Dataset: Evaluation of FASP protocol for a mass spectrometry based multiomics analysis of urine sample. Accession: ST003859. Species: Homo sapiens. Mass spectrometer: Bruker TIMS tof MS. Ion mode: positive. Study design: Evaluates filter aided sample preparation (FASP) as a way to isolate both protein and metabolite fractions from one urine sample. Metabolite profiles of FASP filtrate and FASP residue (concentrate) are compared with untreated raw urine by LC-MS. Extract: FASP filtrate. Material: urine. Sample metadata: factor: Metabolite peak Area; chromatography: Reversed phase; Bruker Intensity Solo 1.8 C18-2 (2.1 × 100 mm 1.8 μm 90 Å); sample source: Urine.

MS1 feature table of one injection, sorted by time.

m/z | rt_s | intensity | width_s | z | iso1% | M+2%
598.766 | 52 | 2.2e3 | 2 | - | - | -
462.793 | 52 | 2.1e3 | 3 | - | - | -
666.752 | 52 | 2.0e3 | 2 | - | - | -
484.785 | 52 | 2.0e3 | 3 | - | - | -
734.739 | 52 | 1.8e3 | 2 | - | - | -
588.810 | 52 | 1.8e3 | 3 | - | - | -
634.802 | 52 | 1.8e3 | 3 | - | - | -
552.771 | 52 | 1.8e3 | 3 | - | - | -
326.820 | 52 | 1.7e3 | 5 | - | - | -
40.961 | 53 | 6.3e3 | 17 | - | - | -
300.890 | 53 | 3.0e3 | 4 | - | - | -
226.888 | 53 | 2.4e3 | 3 | - | - | -
130.084 | 53 | 2.2e3 | 3 | - | - | -
322.824 | 53 | 2.0e3 | 4 | - | - | -
620.758 | 53 | 1.8e3 | 2 | - | - | -
250.865 | 53 | 7.9e3 | 3 | - | - | -
266.839 | 53 | 6.5e3 | 3 | - | - | -
234.891 | 53 | 5.1e3 | 5 | - | - | -
84.080 | 53 | 3.9e3 | 6 | - | - | -
310.837 | 53 | 3.1e3 | 4 | - | - | -
205.152 | 53 | 2.0e3 | 5 | - | - | -
296.860 | 53 | 2.0e3 | 4 | - | - | -
374.821 | 53 | 1.8e3 | 3 | - | - | -
218.916 | 53 | 1.8e3 | 5 | - | - | -
211.139 | 54 | 6.7e3 | 2 | - | - | -
216.920 | 54 | 5.0e3 | 6 | - | - | -
227.112 | 54 | 4.9e3 | 5 | - | - | -
60.080 | 54 | 4.4e3 | 6 | - | - | -
152.066 | 54 | 3.2e3 | 3 | - | - | -
279.125 | 54 | 2.8e3 | 2 | - | - | -
243.107 | 54 | 2.4e3 | 6 | - | - | -
390.796 | 54 | 2.2e3 | 3 | - | - | -
227.133 | 54 | 2.2e3 | 3 | - | - | -
306.837 | 55 | 2.8e3 | 5 | - | - | -
254.814 | 55 | 4.6e3 | 11 | - | - | -
290.861 | 55 | 1.7e3 | 5 | - | - | -
196.866 | 56 | 8.1e3 | 12 | - | - | -
238.850 | 56 | 5.7e3 | 10 | - | - | -
164.918 | 56 | 5.5e3 | 8 | - | - | -
116.889 | 56 | 4.4e3 | 10 | - | - | -
